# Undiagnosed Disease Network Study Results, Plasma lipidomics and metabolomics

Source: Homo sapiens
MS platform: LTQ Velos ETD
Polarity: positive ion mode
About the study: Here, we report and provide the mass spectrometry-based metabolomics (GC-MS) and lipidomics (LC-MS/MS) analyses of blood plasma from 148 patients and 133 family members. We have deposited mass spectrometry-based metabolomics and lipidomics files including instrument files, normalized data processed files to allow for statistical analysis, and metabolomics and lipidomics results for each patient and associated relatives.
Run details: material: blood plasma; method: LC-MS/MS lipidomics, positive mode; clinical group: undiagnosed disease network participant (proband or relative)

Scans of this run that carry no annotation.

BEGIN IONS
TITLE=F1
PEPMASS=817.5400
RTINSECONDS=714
219.127 10
575.351 6
576.304 83
631.484 12
632.363 100
687.818 6
688.442 17
END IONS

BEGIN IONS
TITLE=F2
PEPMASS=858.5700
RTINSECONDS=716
339.409 22
462.303 13
484.280 16
512.027 21
598.452 20
604.469 16
621.414 14
643.248 53
644.505 24
701.491 15
720.475 21
728.354 34
735.538 16
739.771 18
748.276 15
773.306 30
781.614 20
797.782 28
798.665 27
800.137 32
815.133 33
819.476 17
820.218 17
822.253 23
840.269 100
841.411 64
849.594 18
850.261 14
END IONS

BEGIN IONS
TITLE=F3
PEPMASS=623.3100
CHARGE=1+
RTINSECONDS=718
147.116 2
148.120 1
189.163 1
239.046 1
244.997 2
246.000 1
295.109 1
296.112 1
321.028 1
322.032 1
377.091 2
378.093 2
379.096 1
433.153 9
434.156 17
435.159 11
566.249 1
567.253 1
623.315 100
END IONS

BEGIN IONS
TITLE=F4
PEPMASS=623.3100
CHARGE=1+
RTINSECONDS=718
215.107 5
244.998 5
271.183 6
272.211 8
273.177 7
279.122 6
280.119 7
295.156 5
296.119 5
321.077 6
335.149 6
336.186 9
337.239 6
352.148 7
377.082 9
378.112 13
379.094 6
433.169 56
434.180 100
435.176 53
454.124 10
455.213 6
509.287 7
510.196 25
511.201 34
565.379 5
566.316 35
567.275 88
END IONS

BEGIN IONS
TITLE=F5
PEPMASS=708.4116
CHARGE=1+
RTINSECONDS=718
311.208 4
403.425 8
411.302 3
437.260 5
444.287 7
450.039 4
457.177 4
518.256 5
532.370 3
576.434 3
584.708 4
588.598 6
620.674 5
621.494 100
622.361 8
623.892 6
634.452 6
645.181 4
647.630 7
648.532 10
650.487 7
663.578 5
664.272 4
675.843 4
689.366 5
690.526 27
691.549 16
694.969 6
END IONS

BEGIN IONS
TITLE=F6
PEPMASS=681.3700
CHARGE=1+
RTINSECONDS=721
262.275 14
263.267 5
500.531 15
551.406 5
561.507 4
593.605 3
596.323 4
620.598 3
621.492 38
622.378 100
623.298 7
663.406 18
673.137 10
END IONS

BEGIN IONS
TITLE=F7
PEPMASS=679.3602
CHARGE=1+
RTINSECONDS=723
183.037 13
267.235 14
321.263 16
375.259 18
379.197 21
386.384 10
390.927 14
403.264 20
421.291 20
427.434 10
435.347 12
443.377 11
451.179 22
459.417 34
465.510 35
489.439 10
503.317 14
507.275 11
519.470 12
549.654 10
572.936 24
585.703 16
603.672 24
619.382 100
623.535 14
661.587 64
662.550 88
663.319 16
END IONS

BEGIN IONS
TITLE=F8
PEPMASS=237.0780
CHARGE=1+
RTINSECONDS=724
104.093 15
109.105 6
113.093 5
121.022 7
123.109 8
133.055 4
137.104 4
138.044 4
151.134 4
158.971 5
161.100 4
163.107 6
177.097 20
179.116 21
181.074 7
191.165 13
193.164 6
194.966 11
201.119 12
205.129 7
209.205 8
218.136 3
219.099 100
219.977 8
END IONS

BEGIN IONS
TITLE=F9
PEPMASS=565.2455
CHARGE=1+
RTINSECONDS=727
104.107 93
105.110 5
124.999 5
159.080 14
175.014 4
184.073 22
193.040 8
213.163 9
215.143 41
223.051 68
231.077 3
241.062 8
243.174 9
271.205 54
279.114 68
297.124 8
335.176 28
377.090 9
397.058 11
453.121 53
509.184 100
565.245 46
END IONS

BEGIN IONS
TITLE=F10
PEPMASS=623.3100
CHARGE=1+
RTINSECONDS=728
147.116 1
159.080 1
160.083 1
189.165 1
215.143 2
216.145 2
217.150 1
224.051 1
271.204 3
272.208 3
273.211 2
279.112 1
280.116 1
343.221 7
378.094 1
379.094 2
412.311 1
433.151 4
434.155 12
435.158 11
436.497 1
454.123 1
455.122 2
510.185 2
511.191 3
567.247 2
600.160 1
623.315 100
END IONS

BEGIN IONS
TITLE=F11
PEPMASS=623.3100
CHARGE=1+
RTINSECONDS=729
216.207 3
242.188 4
243.260 3
271.174 6
272.249 7
273.202 5
280.130 3
335.222 8
336.190 8
337.225 6
343.324 5
434.239 4
435.160 4
493.351 4
509.353 3
510.215 14
511.269 30
563.259 8
565.226 5
566.279 26
567.273 100
605.409 6
615.105 5
END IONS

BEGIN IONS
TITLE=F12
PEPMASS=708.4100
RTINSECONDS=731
295.096 12
407.279 13
437.199 22
518.586 15
558.393 13
575.861 12
578.365 17
589.324 14
590.358 11
591.150 11
607.261 19
611.145 12
619.336 12
620.555 14
623.258 60
627.592 11
634.046 16
645.163 14
648.492 29
649.329 22
650.636 33
663.492 24
664.381 49
672.348 13
673.510 13
689.452 15
690.340 66
691.369 100
END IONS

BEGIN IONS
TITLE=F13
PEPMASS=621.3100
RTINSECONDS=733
215.131 4
241.188 9
271.169 15
279.102 6
335.172 18
433.160 8
453.130 4
509.209 39
565.261 100
END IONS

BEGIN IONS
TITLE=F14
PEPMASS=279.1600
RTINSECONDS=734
95.067 6
109.131 6
121.163 4
123.134 9
137.165 10
148.999 37
151.005 12
165.131 6
167.027 19
181.095 5
191.201 6
195.080 9
205.039 100
209.130 7
219.188 10
221.182 5
223.143 13
233.281 7
237.252 4
243.291 26
261.210 64
END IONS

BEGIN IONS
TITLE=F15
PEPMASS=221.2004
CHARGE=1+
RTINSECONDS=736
110.969 10
113.113 7
126.921 7
133.079 9
137.092 3
147.154 11
149.134 7
151.139 4
159.019 4
160.959 19
161.874 4
163.137 11
164.196 9
165.066 8
175.052 24
177.225 16
179.129 25
179.978 4
193.187 15
203.133 100
204.188 4
END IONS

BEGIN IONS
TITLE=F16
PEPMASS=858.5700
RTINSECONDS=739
253.114 19
402.372 19
509.348 20
576.276 20
590.001 22
598.598 34
632.358 16
640.285 21
668.536 23
671.961 18
703.406 21
712.476 19
721.944 23
728.461 20
757.726 29
772.302 27
773.227 67
774.077 18
777.466 19
781.677 17
784.266 35
798.402 57
799.200 58
800.750 69
822.409 40
823.589 18
840.589 100
841.525 58
END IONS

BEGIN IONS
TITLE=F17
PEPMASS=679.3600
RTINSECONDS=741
291.154 7
341.280 5
363.200 4
367.318 6
405.289 5
421.310 5
459.225 4
463.342 6
467.307 5
473.468 5
507.386 4
533.415 4
549.396 7
573.381 7
577.202 6
591.442 12
594.757 4
605.501 8
616.293 4
619.396 27
621.392 31
633.828 5
635.394 4
643.404 10
647.673 5
660.476 11
661.481 52
662.542 100
END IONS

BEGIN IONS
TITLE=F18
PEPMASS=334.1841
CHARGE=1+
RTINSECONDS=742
97.090 41
99.091 19
101.001 34
109.045 27
111.040 20
112.950 39
115.069 34
122.996 18
125.030 7
131.121 8
141.074 9
149.007 16
151.071 9
155.101 15
157.108 14
167.055 17
169.065 24
170.993 47
187.060 12
204.147 10
215.043 7
257.020 10
274.115 14
275.050 7
299.215 19
306.259 7
316.145 36
317.116 100
END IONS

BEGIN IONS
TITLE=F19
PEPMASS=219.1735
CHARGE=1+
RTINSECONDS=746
120.082 9
121.079 10
123.027 10
132.959 7
135.048 24
143.087 7
149.128 30
158.987 59
160.184 13
161.089 11
162.998 55
173.154 15
176.998 58
177.976 26
187.083 5
191.088 74
201.103 100
201.959 10
END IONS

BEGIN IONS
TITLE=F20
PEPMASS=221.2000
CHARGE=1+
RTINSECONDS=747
109.071 4
110.966 7
121.002 4
125.061 6
133.057 9
137.139 7
149.132 7
149.989 4
151.165 8
159.121 8
161.051 17
161.934 9
163.040 34
165.130 17
175.052 23
177.209 4
179.151 38
180.064 3
185.101 9
193.039 13
203.079 100
203.821 4
END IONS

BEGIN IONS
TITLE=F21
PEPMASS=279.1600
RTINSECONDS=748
95.059 8
108.995 9
123.029 14
134.984 4
137.004 16
148.929 35
151.072 13
161.117 4
163.069 4
164.991 10
166.990 18
173.140 5
177.141 6
179.109 5
181.090 9
187.039 3
191.084 6
195.001 13
197.095 4
203.100 3
204.972 100
209.126 14
219.141 13
221.186 4
223.161 10
233.172 9
243.128 31
261.109 70
END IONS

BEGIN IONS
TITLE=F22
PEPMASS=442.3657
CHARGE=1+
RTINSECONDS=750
123.060 6
180.900 6
253.119 9
263.236 8
297.191 5
309.365 8
313.154 15
315.295 7
316.251 8
352.265 5
353.354 8
355.268 8
357.120 38
358.181 6
365.223 6
369.315 10
379.004 10
382.237 20
383.259 18
384.215 18
385.054 11
397.466 9
406.082 7
407.335 17
414.229 5
424.312 66
425.300 100
434.135 9
END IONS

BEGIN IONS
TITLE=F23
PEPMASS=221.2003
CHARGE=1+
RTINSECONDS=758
109.079 13
111.039 5
113.012 5
118.969 9
121.075 5
123.107 8
124.921 8
141.024 3
147.179 4
149.145 10
150.120 4
151.048 8
155.165 4
159.113 7
161.051 27
162.107 5
163.045 24
164.034 9
165.126 8
175.104 31
177.157 9
178.111 4
179.043 14
185.088 4
193.097 23
203.075 100
204.158 8
END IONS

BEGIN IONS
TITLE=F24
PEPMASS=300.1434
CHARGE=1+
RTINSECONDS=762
212.099 7
225.007 4
237.233 4
240.185 15
242.013 4
254.185 7
255.194 9
257.280 4
259.016 7
264.178 9
282.290 51
283.129 100
292.211 4
END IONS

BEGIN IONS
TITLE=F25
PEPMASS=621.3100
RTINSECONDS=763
117.010 7
307.109 1
321.028 1
363.171 2
377.091 4
433.153 1
453.122 1
479.174 2
509.184 10
535.236 6
565.247 18
591.299 5
621.308 100
END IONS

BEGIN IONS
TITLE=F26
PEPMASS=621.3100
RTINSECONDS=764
377.073 6
509.187 14
565.257 100
591.294 4
621.312 54
END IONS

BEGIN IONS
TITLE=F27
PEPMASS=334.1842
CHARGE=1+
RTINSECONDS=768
95.068 13
97.130 48
98.957 21
100.968 53
109.020 19
110.990 23
113.055 33
115.047 28
123.087 15
124.999 12
131.025 14
139.082 9
148.986 28
155.071 18
157.072 16
167.017 28
169.027 34
171.015 41
192.968 8
203.989 10
257.214 19
270.986 9
274.275 9
275.002 10
299.146 14
306.375 8
316.260 44
317.141 100
END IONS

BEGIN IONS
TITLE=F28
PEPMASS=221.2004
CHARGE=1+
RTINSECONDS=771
109.103 4
113.059 7
125.060 6
133.054 8
135.079 8
137.120 7
145.024 3
159.168 5
161.111 12
163.134 8
165.101 7
175.225 15
177.097 14
178.013 5
193.097 11
203.127 100
204.127 3
END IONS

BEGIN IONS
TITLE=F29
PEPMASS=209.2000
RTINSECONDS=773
83.055 5
121.049 9
123.040 5
127.055 3
135.049 3
139.144 9
149.013 41
151.070 5
152.127 8
153.015 11
162.996 5
167.107 36
173.108 10
177.156 5
181.183 11
182.201 31
191.185 100
192.147 6
END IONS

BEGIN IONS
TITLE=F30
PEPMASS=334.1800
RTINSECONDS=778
95.129 13
97.024 31
98.992 27
101.045 46
109.071 19
113.086 32
115.107 23
123.124 14
141.059 15
148.954 21
155.017 14
157.116 12
166.994 24
169.136 22
171.118 38
173.079 8
177.182 7
183.190 9
204.195 7
215.193 12
250.215 7
267.183 8
274.163 11
275.018 14
289.232 9
299.142 16
316.379 32
317.243 100
END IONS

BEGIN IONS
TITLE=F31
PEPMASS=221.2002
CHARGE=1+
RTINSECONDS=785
72.066 5
109.139 6
111.063 10
113.029 11
125.061 5
133.136 7
147.040 4
151.062 3
157.100 5
159.165 3
161.116 15
163.066 36
164.184 7
165.198 11
175.166 34
179.111 18
179.946 5
185.208 12
189.139 3
193.236 15
203.136 100
204.196 15
END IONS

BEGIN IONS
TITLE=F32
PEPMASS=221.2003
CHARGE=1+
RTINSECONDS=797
109.021 5
113.029 4
121.139 7
123.133 10
133.093 14
137.162 12
149.066 17
161.141 26
163.061 11
165.079 10
179.206 11
185.128 9
203.200 100
204.206 3
END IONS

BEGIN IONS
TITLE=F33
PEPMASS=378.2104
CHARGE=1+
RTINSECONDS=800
93.013 11
95.111 17
97.066 25
99.059 36
101.112 10
111.050 20
113.098 20
115.051 29
123.017 11
125.030 19
141.087 24
154.972 20
157.048 36
168.876 18
195.116 16
248.114 27
297.042 14
300.193 9
301.269 10
318.154 22
319.209 11
320.366 10
325.349 12
335.975 12
342.186 29
343.139 33
360.244 100
361.196 76
END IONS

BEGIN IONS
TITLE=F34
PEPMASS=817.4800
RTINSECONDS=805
282.942 100
535.454 30
557.460 25
575.453 4
END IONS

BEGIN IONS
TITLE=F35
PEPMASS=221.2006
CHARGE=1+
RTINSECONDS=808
109.127 11
111.020 8
123.081 9
125.073 12
127.131 4
133.167 8
137.035 3
149.158 4
150.137 4
152.169 3
161.046 16
162.011 14
163.174 31
165.142 13
175.136 19
179.157 26
189.125 3
193.166 4
203.120 100
204.052 7
END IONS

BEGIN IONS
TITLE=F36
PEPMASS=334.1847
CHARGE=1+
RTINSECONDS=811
95.069 6
97.073 20
98.991 21
101.047 33
108.996 19
111.083 7
113.045 22
115.037 18
123.048 20
125.067 6
131.036 12
137.000 6
139.033 8
141.038 10
149.055 22
155.000 9
156.996 18
167.048 13
169.096 32
171.110 43
173.028 8
204.028 15
257.059 9
274.055 11
298.130 5
299.203 16
316.206 41
317.179 100
END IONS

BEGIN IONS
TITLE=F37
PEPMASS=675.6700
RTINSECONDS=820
184.073 100
185.076 28
186.077 12
338.341 7
END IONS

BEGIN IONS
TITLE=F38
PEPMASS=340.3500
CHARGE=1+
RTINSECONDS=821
227.242 3
241.262 3
255.253 4
269.294 4
283.306 3
304.364 57
305.341 14
322.379 100
323.355 26
END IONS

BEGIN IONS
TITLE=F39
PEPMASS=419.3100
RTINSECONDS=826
85.067 18
113.008 4
127.052 61
141.032 5
148.939 29
261.027 6
275.083 100
279.262 4
289.102 5
293.149 25
307.205 4
321.296 3
335.417 3
401.386 12
END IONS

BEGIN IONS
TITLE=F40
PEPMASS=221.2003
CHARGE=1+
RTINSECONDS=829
89.038 3
113.062 6
123.122 7
125.097 3
133.115 10
149.127 4
151.199 4
158.042 4
161.134 11
163.042 14
175.151 22
177.039 5
179.068 15
180.067 3
193.127 22
203.080 100
END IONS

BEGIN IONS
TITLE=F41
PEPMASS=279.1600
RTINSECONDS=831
148.959 32
167.030 16
183.169 3
191.084 4
205.010 100
219.197 8
221.174 5
233.063 6
243.105 9
261.137 34
END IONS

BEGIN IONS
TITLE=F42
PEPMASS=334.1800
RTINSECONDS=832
95.060 6
97.072 25
99.105 23
101.121 43
109.034 25
111.012 17
112.952 26
115.121 40
123.076 15
125.034 9
140.985 13
148.969 24
155.067 11
157.075 17
167.042 28
169.091 32
171.094 38
187.122 8
204.138 8
245.154 7
247.178 9
252.930 6
257.311 20
271.095 8
274.204 15
299.322 17
316.319 41
317.148 100
END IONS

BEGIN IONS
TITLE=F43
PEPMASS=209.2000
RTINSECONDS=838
121.153 4
123.095 7
135.089 6
139.174 5
149.113 41
151.109 14
152.175 10
153.166 7
163.166 11
167.145 22
168.150 3
177.084 3
182.111 11
191.105 100
192.225 9
END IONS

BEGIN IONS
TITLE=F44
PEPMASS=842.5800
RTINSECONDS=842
285.226 18
406.245 17
467.840 26
479.148 15
480.222 12
481.307 12
497.311 18
614.299 26
623.457 21
624.343 33
640.181 15
654.463 14
693.081 17
712.485 17
757.613 100
763.640 17
767.594 14
774.779 17
782.698 46
783.402 49
784.613 26
786.669 21
795.654 13
798.522 17
812.632 21
823.765 18
824.684 61
825.543 20
END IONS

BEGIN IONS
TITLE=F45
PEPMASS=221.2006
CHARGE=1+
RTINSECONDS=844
111.074 8
112.859 7
123.090 12
125.122 4
137.172 6
150.114 3
151.038 5
161.161 12
161.972 12
163.064 15
165.041 3
175.136 22
177.181 11
179.036 11
179.931 7
193.067 6
203.033 100
204.074 50
205.159 13
END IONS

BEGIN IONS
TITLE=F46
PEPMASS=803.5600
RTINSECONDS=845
203.118 7
204.122 5
219.150 100
220.166 76
221.142 20
729.545 4
730.559 10
784.736 5
785.822 19
786.518 50
END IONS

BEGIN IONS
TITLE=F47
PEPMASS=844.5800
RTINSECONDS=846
267.252 17
376.352 20
381.218 23
408.273 19
410.244 30
463.393 22
502.551 32
520.535 37
566.293 18
580.353 29
581.356 17
600.629 18
626.338 70
672.582 35
694.526 16
696.406 27
714.545 54
724.628 41
740.245 33
773.628 25
781.636 19
784.598 38
785.532 26
786.658 41
788.547 88
808.123 28
809.522 18
826.663 100
END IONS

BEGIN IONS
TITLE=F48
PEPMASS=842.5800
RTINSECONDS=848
203.214 31
304.244 17
313.245 8
350.177 20
403.289 13
406.179 25
407.149 6
458.151 11
463.258 10
499.493 13
507.349 15
563.130 24
599.292 45
606.680 10
624.865 19
685.527 34
711.616 26
715.545 27
722.692 68
723.577 20
734.158 100
742.814 27
757.440 32
779.608 82
783.482 82
811.981 18
814.981 30
825.676 44
END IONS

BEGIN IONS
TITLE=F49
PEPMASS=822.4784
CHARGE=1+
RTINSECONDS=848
386.131 10
518.511 3
548.333 5
604.352 100
763.540 3
765.856 4
766.517 74
END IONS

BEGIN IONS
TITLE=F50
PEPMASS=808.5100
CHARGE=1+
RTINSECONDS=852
152.006 7
153.010 1
219.174 4
220.177 3
221.180 1
241.156 4
242.159 3
370.172 12
371.176 14
372.178 5
588.339 3
589.342 9
590.345 10
808.511 100
END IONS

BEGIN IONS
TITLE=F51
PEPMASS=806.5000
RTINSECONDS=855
241.079 9
370.106 54
588.306 98
806.507 100
END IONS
